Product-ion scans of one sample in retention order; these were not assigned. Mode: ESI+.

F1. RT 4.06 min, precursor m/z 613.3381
303.0521 | 3; 613.3391 | 100

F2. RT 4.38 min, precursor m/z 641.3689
640.7384 | 5; 641.3705 | 100

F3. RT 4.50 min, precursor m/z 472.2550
133.0849 | 8; 177.1094 | 4; 469.2433 | 9; 469.7576 | 11;
470.2464 | 7; 472.2547 | 100

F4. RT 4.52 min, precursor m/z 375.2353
373.2124 | 8; 375.2330 | 100

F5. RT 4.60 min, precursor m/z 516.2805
133.0862 | 8; 144.0761 | 7; 166.0876 | 4; 177.1116 | 6;
188.0980 | 5; 513.7729 | 8; 514.2699 | 4; 516.2805 | 100

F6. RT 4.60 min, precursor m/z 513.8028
133.0873 | 81; 144.0773 | 98; 166.0908 | 100

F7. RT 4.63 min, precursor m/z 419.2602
417.2236 | 5; 419.2619 | 100

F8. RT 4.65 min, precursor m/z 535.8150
133.0868 | 100; 144.0758 | 59; 177.1118 | 56

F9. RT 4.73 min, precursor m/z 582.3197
133.0849 | 6; 144.0757 | 6; 166.0851 | 6; 221.1341 | 8;
579.8090 | 7; 580.3020 | 5; 582.3211 | 100

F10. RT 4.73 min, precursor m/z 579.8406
133.0872 | 100; 144.0753 | 61; 166.0887 | 49; 177.1100 | 94;
188.1022 | 79

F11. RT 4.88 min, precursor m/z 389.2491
149.0226 | 4; 387.1970 | 13; 389.2500 | 100

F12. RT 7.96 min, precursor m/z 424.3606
95.0868 | 4; 307.2592 | 11; 322.3091 | 100; 323.3125 | 24;
342.2720 | 3

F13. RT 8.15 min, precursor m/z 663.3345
543.3808 | 5; 544.3955 | 2; 661.3959 | 17; 663.3372 | 100

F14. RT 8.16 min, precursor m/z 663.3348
133.0850 | 2; 177.1080 | 1; 543.3888 | 6; 562.3957 | 1;
661.3942 | 6; 663.3352 | 100

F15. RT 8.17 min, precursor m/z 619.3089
499.3538 | 6; 500.3509 | 4; 617.3677 | 31; 619.3083 | 100

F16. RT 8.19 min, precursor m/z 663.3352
543.3857 | 5; 661.3857 | 7; 663.3353 | 100

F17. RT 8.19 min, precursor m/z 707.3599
133.0851 | 4; 177.1086 | 4; 587.4108 | 5; 607.4240 | 9;
705.4199 | 10; 707.3613 | 100

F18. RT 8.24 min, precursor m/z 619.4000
617.3638 | 4; 619.4011 | 100

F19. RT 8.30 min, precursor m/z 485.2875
227.1979 | 62; 228.2020 | 46; 247.1987 | 24; 283.2633 | 100;
284.2608 | 35; 309.2799 | 25; 310.3028 | 44; 485.2886 | 76

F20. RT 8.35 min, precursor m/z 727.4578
727.4575 | 100

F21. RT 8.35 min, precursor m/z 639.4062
639.4073 | 100

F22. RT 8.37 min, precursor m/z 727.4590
727.4564 | 100

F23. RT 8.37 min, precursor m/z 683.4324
597.3292 | 1; 683.4326 | 100

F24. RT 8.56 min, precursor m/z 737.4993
737.4996 | 100

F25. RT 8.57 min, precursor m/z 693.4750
693.4750 | 100

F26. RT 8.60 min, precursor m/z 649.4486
648.3947 | 1; 649.4496 | 100

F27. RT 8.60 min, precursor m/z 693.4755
693.4736 | 100

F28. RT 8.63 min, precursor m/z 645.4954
133.0852 | 100; 177.1125 | 91; 257.2440 | 67; 261.2201 | 47;
301.2654 | 63; 627.4636 | 61; 642.4247 | 51; 645.4985 | 42

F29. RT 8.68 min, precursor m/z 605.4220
261.2167 | 5; 605.4222 | 100

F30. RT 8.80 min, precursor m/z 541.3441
133.0845 | 6; 144.0754 | 8; 166.0885 | 8; 177.1117 | 7;
283.2622 | 8; 333.1852 | 5; 340.3186 | 13; 366.3364 | 9;
377.2110 | 6; 538.3322 | 6; 541.3435 | 100

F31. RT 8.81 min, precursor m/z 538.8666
123.1159 | 28; 133.0844 | 98; 144.0759 | 79; 177.1120 | 100;
221.1365 | 40; 283.2617 | 32; 289.1620 | 32; 333.1909 | 50;
340.3173 | 67; 377.2127 | 29

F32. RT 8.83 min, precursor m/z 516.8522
133.0861 | 100; 144.0769 | 66; 166.0888 | 73; 177.1106 | 70;
221.1360 | 42; 331.1659 | 41; 333.1842 | 67; 375.2051 | 31;
419.2274 | 44; 463.2593 | 40

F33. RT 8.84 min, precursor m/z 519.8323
162.9864 | 16; 166.0907 | 10; 180.9993 | 13; 233.0634 | 8;
289.1602 | 12; 333.1880 | 18; 359.2097 | 16; 517.3618 | 21;
519.8301 | 100

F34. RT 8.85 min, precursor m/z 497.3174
133.0847 | 8; 144.0758 | 6; 177.1112 | 5; 289.1547 | 5;
333.1866 | 8; 377.2099 | 7; 427.2097 | 5; 497.3177 | 100

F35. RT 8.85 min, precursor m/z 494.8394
117.0926 | 32; 133.0852 | 72; 144.0764 | 67; 166.0887 | 49;
177.1104 | 100; 221.1375 | 34; 289.1579 | 27; 333.1851 | 57;
377.2132 | 55; 427.2079 | 44; 435.2070 | 29

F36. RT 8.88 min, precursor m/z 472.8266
133.0854 | 49; 144.0783 | 34; 166.0893 | 37; 177.1147 | 37;
282.2800 | 34; 289.1653 | 34; 311.2935 | 100; 333.1899 | 71;
413.2829 | 30; 419.2048 | 30

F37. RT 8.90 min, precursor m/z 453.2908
133.0866 | 9; 177.1111 | 11; 221.1385 | 9; 333.1895 | 10;
453.2918 | 100

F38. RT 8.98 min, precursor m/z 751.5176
751.5174 | 100

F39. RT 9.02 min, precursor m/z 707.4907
707.3565 | 1; 707.4904 | 100

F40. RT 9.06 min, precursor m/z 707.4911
707.4905 | 100

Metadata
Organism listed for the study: Homo sapiens
Instrument: maXis
Run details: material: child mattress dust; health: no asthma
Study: Mattress Dust
Tags: asthma
Accession: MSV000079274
